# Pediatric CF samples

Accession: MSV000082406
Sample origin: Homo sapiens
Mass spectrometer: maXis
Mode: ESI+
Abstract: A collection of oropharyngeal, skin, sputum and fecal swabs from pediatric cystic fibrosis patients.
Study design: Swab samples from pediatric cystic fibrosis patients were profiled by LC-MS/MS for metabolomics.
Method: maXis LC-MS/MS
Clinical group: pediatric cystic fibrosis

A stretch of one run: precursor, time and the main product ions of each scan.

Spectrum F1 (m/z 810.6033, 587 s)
| m/z | rel. int. |
|---|---|
| 117.0855 | 459 |
| 118.0902 | 167 |
| 119.1049 | 159 |
| 137.1043 | 171 |
| 157.1195 | 381 |
| 175.1313 | 999 |
| 193.1581 | 161 |
| 206.1406 | 157 |
| 233.1694 | 324 |
| 234.1864 | 163 |
| 251.1875 | 158 |
| 287.0345 | 205 |
| 310.2750 | 167 |
| 331.2321 | 199 |
| 389.2588 | 184 |
| 399.1602 | 172 |
| 455.2252 | 240 |
| 497.3587 | 264 |
| 558.4193 | 157 |
| 563.3762 | 175 |
| 585.3624 | 251 |
| 807.5604 | 187 |

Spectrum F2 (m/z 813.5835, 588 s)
| m/z | rel. int. |
|---|---|
| 99.0756 | 280 |
| 115.0714 | 304 |
| 117.0863 | 571 |
| 157.1180 | 456 |
| 175.1293 | 999 |
| 215.1449 | 224 |
| 233.1731 | 943 |
| 244.1650 | 585 |
| 291.2162 | 667 |
| 331.2151 | 208 |
| 389.2455 | 352 |
| 407.2985 | 306 |
| 447.2828 | 274 |
| 500.3773 | 195 |
| 503.3207 | 217 |
| 505.3355 | 264 |
| 621.4111 | 316 |
| 795.5336 | 194 |
| 810.5928 | 286 |
| 811.5382 | 262 |
| 811.5885 | 256 |
| 813.5868 | 494 |

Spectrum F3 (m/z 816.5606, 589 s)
| m/z | rel. int. |
|---|---|
| 115.0729 | 289 |
| 117.0869 | 489 |
| 157.1185 | 225 |
| 175.1287 | 676 |
| 186.1204 | 258 |
| 215.1439 | 325 |
| 233.1732 | 327 |
| 244.1643 | 357 |
| 273.1864 | 369 |
| 291.2157 | 234 |
| 447.2891 | 338 |
| 505.3372 | 443 |
| 563.3707 | 311 |
| 621.4169 | 298 |
| 622.4259 | 222 |
| 679.4509 | 389 |
| 737.5041 | 270 |
| 813.0754 | 257 |
| 813.5845 | 332 |
| 814.0760 | 346 |
| 814.5742 | 297 |
| 816.5623 | 999 |

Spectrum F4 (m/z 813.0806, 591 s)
| m/z | rel. int. |
|---|---|
| 115.0712 | 268 |
| 117.0878 | 540 |
| 157.1214 | 411 |
| 175.1295 | 903 |
| 186.1227 | 402 |
| 215.1425 | 522 |
| 233.1732 | 999 |
| 244.1631 | 406 |
| 273.1837 | 422 |
| 291.2139 | 575 |
| 302.2022 | 252 |
| 349.2581 | 267 |
| 389.2499 | 374 |
| 407.2964 | 233 |
| 425.3122 | 229 |
| 447.2896 | 483 |
| 505.3357 | 377 |
| 563.3760 | 264 |
| 621.4133 | 347 |
| 737.5023 | 269 |
| 810.6010 | 267 |
| 813.0792 | 753 |

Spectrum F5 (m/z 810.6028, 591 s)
| m/z | rel. int. |
|---|---|
| 115.0705 | 206 |
| 117.0884 | 355 |
| 157.1172 | 212 |
| 175.1290 | 999 |
| 186.1236 | 181 |
| 215.1443 | 332 |
| 233.1717 | 850 |
| 244.1638 | 280 |
| 273.1829 | 202 |
| 291.2155 | 502 |
| 299.7243 | 164 |
| 349.2553 | 163 |
| 389.2528 | 160 |
| 407.2978 | 304 |
| 447.2936 | 213 |
| 465.3423 | 157 |
| 505.3324 | 213 |
| 523.3874 | 161 |
| 563.3761 | 186 |
| 679.4594 | 167 |
| 737.5107 | 173 |
| 810.6042 | 379 |

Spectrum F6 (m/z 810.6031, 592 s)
| m/z | rel. int. |
|---|---|
| 117.0872 | 581 |
| 157.1172 | 473 |
| 159.1332 | 204 |
| 175.1295 | 974 |
| 186.1199 | 386 |
| 215.1419 | 334 |
| 233.1719 | 999 |
| 244.1631 | 286 |
| 273.1835 | 394 |
| 291.2147 | 435 |
| 302.2066 | 237 |
| 349.2590 | 311 |
| 389.2521 | 274 |
| 407.2981 | 327 |
| 447.2902 | 395 |
| 465.3349 | 206 |
| 505.3353 | 304 |
| 563.3784 | 273 |
| 621.4187 | 290 |
| 679.4610 | 297 |
| 737.5039 | 235 |
| 810.6120 | 239 |

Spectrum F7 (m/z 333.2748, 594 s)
| m/z | rel. int. |
|---|---|
| 77.0339 | 92 |
| 91.0466 | 41 |
| 95.0476 | 60 |
| 105.0285 | 779 |
| 106.0333 | 120 |
| 116.9662 | 70 |
| 135.1154 | 65 |
| 149.0559 | 999 |
| 150.0598 | 74 |
| 331.2052 | 79 |

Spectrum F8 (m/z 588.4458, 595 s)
| m/z | rel. int. |
|---|---|
| 101.0586 | 90 |
| 111.0366 | 46 |
| 123.0724 | 33 |
| 129.0499 | 84 |
| 147.0594 | 56 |
| 149.0965 | 32 |
| 153.1161 | 33 |
| 164.1140 | 33 |
| 175.1450 | 36 |
| 183.1023 | 39 |
| 194.0652 | 39 |
| 201.1070 | 231 |
| 202.1118 | 32 |
| 237.1534 | 37 |
| 250.0293 | 33 |
| 261.1590 | 38 |
| 283.2609 | 62 |
| 313.2330 | 999 |
| 314.2352 | 112 |
| 409.3439 | 58 |
| 455.3418 | 34 |
| 586.4786 | 43 |

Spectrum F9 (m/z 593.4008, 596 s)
| m/z | rel. int. |
|---|---|
| 93.0658 | 20 |
| 109.0970 | 20 |
| 119.0823 | 22 |
| 159.1171 | 23 |
| 175.1416 | 22 |
| 235.0538 | 20 |
| 261.1056 | 27 |
| 281.1370 | 20 |
| 301.2179 | 20 |
| 313.2419 | 22 |
| 315.2400 | 21 |
| 335.1857 | 24 |
| 335.2104 | 31 |
| 417.3049 | 21 |
| 479.2607 | 27 |
| 481.2804 | 161 |
| 482.2848 | 42 |
| 590.4279 | 24 |
| 590.4540 | 27 |
| 591.4105 | 83 |
| 591.4625 | 79 |
| 593.4004 | 999 |

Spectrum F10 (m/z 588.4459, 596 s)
| m/z | rel. int. |
|---|---|
| 129.0489 | 86 |
| 147.0639 | 155 |
| 149.0905 | 94 |
| 201.1068 | 356 |
| 209.1562 | 85 |
| 217.1620 | 83 |
| 253.8779 | 100 |
| 265.1469 | 96 |
| 307.1534 | 105 |
| 307.1872 | 189 |
| 309.1909 | 84 |
| 313.2311 | 999 |
| 317.1717 | 82 |
| 324.1879 | 83 |
| 333.1642 | 83 |
| 343.2226 | 83 |
| 431.3182 | 93 |
| 463.3046 | 96 |
| 492.3365 | 96 |
| 496.3083 | 80 |
| 586.4349 | 109 |
| 586.4734 | 142 |

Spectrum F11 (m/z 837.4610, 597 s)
| m/z | rel. int. |
|---|---|
| 117.0864 | 49 |
| 125.0928 | 37 |
| 175.1272 | 46 |
| 227.1238 | 72 |
| 250.9395 | 41 |
| 291.2076 | 40 |
| 311.2934 | 46 |
| 337.1126 | 40 |
| 447.2893 | 42 |
| 467.2459 | 38 |
| 492.3707 | 44 |
| 735.3455 | 46 |
| 735.3871 | 105 |
| 781.4001 | 40 |
| 833.6403 | 53 |
| 834.4833 | 44 |
| 834.5745 | 55 |
| 834.6432 | 64 |
| 835.4744 | 50 |
| 835.5909 | 57 |
| 835.6621 | 49 |
| 837.4557 | 999 |

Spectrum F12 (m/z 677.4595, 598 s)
| m/z | rel. int. |
|---|---|
| 107.0681 | 33 |
| 113.0591 | 35 |
| 124.1169 | 33 |
| 150.9951 | 38 |
| 183.1202 | 39 |
| 195.0964 | 39 |
| 337.1031 | 519 |
| 338.1037 | 52 |
| 364.9207 | 41 |
| 365.1358 | 999 |
| 366.1361 | 258 |
| 489.3423 | 44 |
| 494.5661 | 38 |
| 505.3268 | 41 |
| 506.3344 | 37 |
| 534.3829 | 52 |
| 551.4005 | 33 |
| 641.4513 | 39 |
| 674.4782 | 54 |
| 674.5317 | 47 |
| 675.3295 | 34 |
| 675.4567 | 58 |

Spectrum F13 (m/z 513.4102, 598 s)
| m/z | rel. int. |
|---|---|
| 127.0685 | 62 |
| 131.0825 | 55 |
| 135.1184 | 72 |
| 149.1309 | 65 |
| 164.1461 | 61 |
| 198.2161 | 40 |
| 222.1829 | 42 |
| 233.1241 | 104 |
| 253.0661 | 52 |
| 259.1339 | 57 |
| 269.1195 | 41 |
| 285.2514 | 44 |
| 297.1824 | 59 |
| 365.1642 | 57 |
| 450.3197 | 60 |
| 457.3462 | 42 |
| 481.3675 | 69 |
| 486.3562 | 45 |
| 497.2726 | 46 |
| 499.5202 | 72 |
| 511.3869 | 133 |
| 513.4109 | 999 |

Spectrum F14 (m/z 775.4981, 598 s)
| m/z | rel. int. |
|---|---|
| 108.0839 | 408 |
| 133.0852 | 467 |
| 175.1335 | 460 |
| 259.2009 | 503 |
| 293.0626 | 764 |
| 311.0019 | 457 |
| 333.1305 | 405 |
| 349.0592 | 627 |
| 365.1341 | 764 |
| 367.0565 | 503 |
| 378.1276 | 434 |
| 395.1338 | 588 |
| 405.1255 | 486 |
| 423.1264 | 862 |
| 423.1939 | 617 |
| 425.3072 | 503 |
| 465.3863 | 999 |
| 479.2556 | 731 |
| 563.3684 | 604 |
| 613.5058 | 411 |
| 771.5248 | 477 |
| 773.5095 | 555 |

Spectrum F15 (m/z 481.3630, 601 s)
| m/z | rel. int. |
|---|---|
| 109.0625 | 83 |
| 109.0887 | 51 |
| 134.9792 | 59 |
| 161.0941 | 36 |
| 177.0909 | 51 |
| 193.1267 | 59 |
| 201.0868 | 83 |
| 223.1241 | 41 |
| 227.1989 | 45 |
| 232.1139 | 37 |
| 256.1811 | 42 |
| 325.1707 | 46 |
| 355.0677 | 39 |
| 398.3132 | 58 |
| 437.3397 | 49 |
| 461.3285 | 52 |
| 478.3602 | 110 |
| 479.3533 | 149 |
| 481.3631 | 999 |

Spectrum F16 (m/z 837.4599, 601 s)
| m/z | rel. int. |
|---|---|
| 115.0692 | 148 |
| 117.0860 | 94 |
| 131.0845 | 65 |
| 175.1287 | 122 |
| 221.1463 | 67 |
| 233.1658 | 64 |
| 261.1805 | 67 |
| 291.2147 | 119 |
| 311.2894 | 95 |
| 379.1677 | 66 |
| 423.3189 | 79 |
| 465.3372 | 75 |
| 507.3583 | 62 |
| 613.4793 | 74 |
| 737.5110 | 75 |
| 833.4725 | 69 |
| 834.4579 | 76 |
| 834.6449 | 69 |
| 835.4885 | 236 |
| 835.5784 | 70 |
| 835.6384 | 101 |
| 837.4601 | 999 |

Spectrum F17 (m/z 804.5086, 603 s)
| m/z | rel. int. |
|---|---|
| 241.0286 | 153 |
| 251.0215 | 136 |
| 269.0284 | 369 |
| 287.0377 | 140 |
| 295.0085 | 198 |
| 313.0173 | 346 |
| 322.9995 | 158 |
| 325.0915 | 151 |
| 335.1603 | 134 |
| 341.0134 | 960 |
| 342.0164 | 417 |
| 359.0199 | 999 |
| 360.0217 | 141 |
| 365.1381 | 176 |
| 415.0859 | 632 |
| 465.3711 | 281 |
| 471.1468 | 274 |
| 481.2069 | 222 |
| 527.2190 | 145 |
| 800.5386 | 267 |
| 801.0626 | 138 |
| 802.5588 | 157 |

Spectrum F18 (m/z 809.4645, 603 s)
| m/z | rel. int. |
|---|---|
| 115.0698 | 39 |
| 117.0835 | 40 |
| 157.1140 | 56 |
| 175.1286 | 30 |
| 215.1603 | 18 |
| 233.1710 | 41 |
| 291.2119 | 22 |
| 341.0164 | 33 |
| 359.0218 | 29 |
| 365.1374 | 88 |
| 366.1412 | 19 |
| 367.1369 | 21 |
| 445.2868 | 22 |
| 447.2924 | 20 |
| 465.3662 | 88 |
| 635.3436 | 21 |
| 735.3920 | 35 |
| 737.5198 | 24 |
| 753.4246 | 24 |
| 807.4457 | 32 |
| 807.5674 | 29 |
| 809.4651 | 999 |

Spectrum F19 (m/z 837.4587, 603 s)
| m/z | rel. int. |
|---|---|
| 108.0821 | 25 |
| 115.0700 | 43 |
| 117.0861 | 104 |
| 157.1197 | 63 |
| 175.1289 | 154 |
| 233.1710 | 182 |
| 291.2083 | 29 |
| 349.2537 | 47 |
| 389.2484 | 26 |
| 407.3011 | 24 |
| 447.2998 | 32 |
| 465.3319 | 28 |
| 538.2663 | 31 |
| 539.2740 | 33 |
| 541.3868 | 32 |
| 621.4324 | 25 |
| 640.3367 | 26 |
| 679.4594 | 24 |
| 737.5017 | 27 |
| 781.3996 | 50 |
| 835.4774 | 174 |
| 837.4579 | 999 |

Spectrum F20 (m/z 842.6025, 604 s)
| m/z | rel. int. |
|---|---|
| 115.0714 | 176 |
| 117.0877 | 580 |
| 157.1170 | 544 |
| 175.1299 | 999 |
| 215.1419 | 181 |
| 233.1729 | 478 |
| 251.1796 | 178 |
| 291.2116 | 252 |
| 302.2056 | 205 |
| 389.2514 | 208 |
| 447.2966 | 340 |
| 448.2885 | 168 |
| 563.3711 | 244 |
| 621.4157 | 226 |
| 737.5017 | 231 |
| 838.4608 | 462 |
| 839.4660 | 472 |
| 839.5720 | 241 |
| 840.1286 | 293 |
| 840.4681 | 165 |
| 840.5634 | 194 |
| 840.6332 | 232 |

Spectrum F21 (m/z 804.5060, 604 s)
| m/z | rel. int. |
|---|---|
| 269.0230 | 294 |
| 313.0147 | 201 |
| 341.0088 | 999 |
| 355.0340 | 117 |
| 359.0218 | 701 |
| 360.0308 | 130 |
| 365.1355 | 350 |
| 397.0631 | 122 |
| 409.2227 | 182 |
| 415.0827 | 470 |
| 453.1434 | 168 |
| 465.3715 | 252 |
| 471.1479 | 248 |
| 489.3935 | 247 |
| 527.2128 | 280 |
| 736.5428 | 128 |
| 800.5226 | 166 |
| 800.5831 | 175 |
| 801.0334 | 250 |
| 801.5366 | 376 |
| 802.0339 | 136 |
| 802.5445 | 201 |

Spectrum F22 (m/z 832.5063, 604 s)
| m/z | rel. int. |
|---|---|
| 175.1317 | 141 |
| 279.0815 | 169 |
| 280.0824 | 157 |
| 323.0045 | 121 |
| 335.1448 | 180 |
| 351.0680 | 115 |
| 367.0345 | 114 |
| 369.0073 | 98 |
| 379.1334 | 114 |
| 407.1302 | 147 |
| 409.2328 | 143 |
| 425.1473 | 141 |
| 435.1968 | 234 |
| 437.2168 | 188 |
| 481.2034 | 316 |
| 489.3884 | 119 |
| 505.3558 | 100 |
| 537.2685 | 836 |
| 538.2700 | 294 |
| 611.3466 | 141 |
| 639.3383 | 999 |
| 640.3396 | 522 |

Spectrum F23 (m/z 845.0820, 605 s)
| m/z | rel. int. |
|---|---|
| 117.0867 | 208 |
| 157.1192 | 194 |
| 175.1290 | 180 |
| 186.1224 | 373 |
| 215.1419 | 281 |
| 233.1696 | 134 |
| 273.1852 | 124 |
| 302.2057 | 124 |
| 331.2241 | 112 |
| 389.2522 | 234 |
| 447.2952 | 248 |
| 505.3355 | 171 |
| 563.3766 | 191 |
| 621.4211 | 177 |
| 679.4579 | 192 |
| 737.5022 | 188 |
| 795.5430 | 142 |
| 841.5889 | 114 |
| 842.1010 | 273 |
| 842.6001 | 642 |
| 843.1087 | 218 |
| 845.0836 | 999 |

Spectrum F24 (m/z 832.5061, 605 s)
| m/z | rel. int. |
|---|---|
| 175.1287 | 218 |
| 277.2115 | 97 |
| 279.0890 | 136 |
| 335.1420 | 108 |
| 369.0124 | 102 |
| 381.1590 | 99 |
| 407.0720 | 91 |
| 407.1453 | 84 |
| 408.1351 | 99 |
| 423.0958 | 121 |
| 425.0605 | 126 |
| 435.1989 | 291 |
| 447.2953 | 113 |
| 453.1442 | 151 |
| 481.2040 | 193 |
| 510.2107 | 97 |
| 537.2678 | 999 |
| 538.2736 | 308 |
| 611.3387 | 165 |
| 639.3327 | 727 |
| 640.3411 | 277 |
| 829.5726 | 110 |

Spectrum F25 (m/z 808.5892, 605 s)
| m/z | rel. int. |
|---|---|
| 117.0891 | 147 |
| 163.1127 | 100 |
| 215.1652 | 150 |
| 231.1544 | 78 |
| 233.1790 | 103 |
| 327.0958 | 78 |
| 338.1125 | 105 |
| 341.0138 | 119 |
| 352.7472 | 73 |
| 359.0219 | 192 |
| 364.9949 | 73 |
| 365.1339 | 381 |
| 365.1997 | 73 |
| 365.3141 | 78 |
| 423.2137 | 73 |
| 465.3843 | 112 |
| 626.4426 | 99 |
| 737.5474 | 86 |
| 753.4012 | 89 |
| 805.5859 | 100 |
| 806.5425 | 135 |
| 808.5903 | 999 |

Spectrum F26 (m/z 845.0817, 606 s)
| m/z | rel. int. |
|---|---|
| 157.1194 | 183 |
| 175.1295 | 187 |
| 186.1196 | 322 |
| 215.1416 | 218 |
| 233.1727 | 191 |
| 244.1641 | 234 |
| 273.1841 | 213 |
| 291.2158 | 84 |
| 302.2056 | 170 |
| 389.2499 | 131 |
| 447.2946 | 169 |
| 505.3358 | 127 |
| 563.3729 | 125 |
| 621.4194 | 150 |
| 679.4575 | 148 |
| 727.4258 | 142 |
| 737.5026 | 83 |
| 796.5423 | 102 |
| 842.0973 | 230 |
| 842.6038 | 448 |
| 843.1105 | 176 |
| 845.0799 | 999 |

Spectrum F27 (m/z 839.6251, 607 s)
| m/z | rel. int. |
|---|---|
| 117.0867 | 173 |
| 157.1179 | 185 |
| 175.1294 | 334 |
| 186.1209 | 254 |
| 206.1379 | 90 |
| 215.1420 | 148 |
| 233.1723 | 339 |
| 244.1640 | 163 |
| 273.1845 | 125 |
| 291.2163 | 161 |
| 302.2055 | 97 |
| 328.7471 | 95 |
| 349.2564 | 95 |
| 389.2477 | 97 |
| 407.2986 | 95 |
| 447.2941 | 167 |
| 563.3802 | 115 |
| 621.4188 | 113 |
| 679.4635 | 94 |
| 737.5007 | 97 |
| 837.4604 | 999 |
| 839.6212 | 161 |

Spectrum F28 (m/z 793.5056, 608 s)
| m/z | rel. int. |
|---|---|
| 157.1216 | 36 |
| 184.8873 | 12 |
| 185.1490 | 13 |
| 189.1199 | 15 |
| 215.1642 | 17 |
| 227.1715 | 12 |
| 265.2106 | 14 |
| 291.2228 | 31 |
| 311.2955 | 26 |
| 312.2897 | 12 |
| 313.2395 | 16 |
| 314.2375 | 14 |
| 337.1021 | 17 |
| 365.1263 | 16 |
| 402.2219 | 20 |
| 481.2724 | 17 |
| 481.3812 | 18 |
| 514.3513 | 14 |
| 789.5258 | 26 |
| 789.6590 | 13 |
| 791.5737 | 21 |
| 793.5060 | 999 |

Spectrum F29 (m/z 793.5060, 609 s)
| m/z | rel. int. |
|---|---|
| 125.0938 | 18 |
| 163.1067 | 21 |
| 176.1152 | 18 |
| 177.1147 | 25 |
| 233.1773 | 27 |
| 280.2578 | 22 |
| 311.2871 | 83 |
| 312.2895 | 19 |
| 314.2369 | 24 |
| 337.1010 | 51 |
| 365.1288 | 19 |
| 365.1861 | 23 |
| 402.2227 | 18 |
| 441.3014 | 27 |
| 477.3525 | 19 |
| 479.3583 | 20 |
| 704.4626 | 20 |
| 789.5676 | 21 |
| 790.5174 | 21 |
| 790.5734 | 23 |
| 791.5734 | 59 |
| 793.5052 | 999 |

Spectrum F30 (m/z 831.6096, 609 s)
| m/z | rel. int. |
|---|---|
| 117.0862 | 400 |
| 157.1175 | 223 |
| 173.1150 | 222 |
| 175.1305 | 540 |
| 186.1215 | 158 |
| 233.1738 | 367 |
| 291.2166 | 161 |
| 367.2661 | 225 |
| 384.2939 | 182 |
| 389.2403 | 159 |
| 407.2936 | 175 |
| 465.3388 | 294 |
| 523.3812 | 226 |
| 537.2688 | 352 |
| 565.2714 | 157 |
| 611.3436 | 209 |
| 639.3359 | 999 |
| 640.3423 | 350 |
| 827.6271 | 204 |
| 829.5821 | 170 |
| 829.6336 | 255 |
| 831.6017 | 280 |
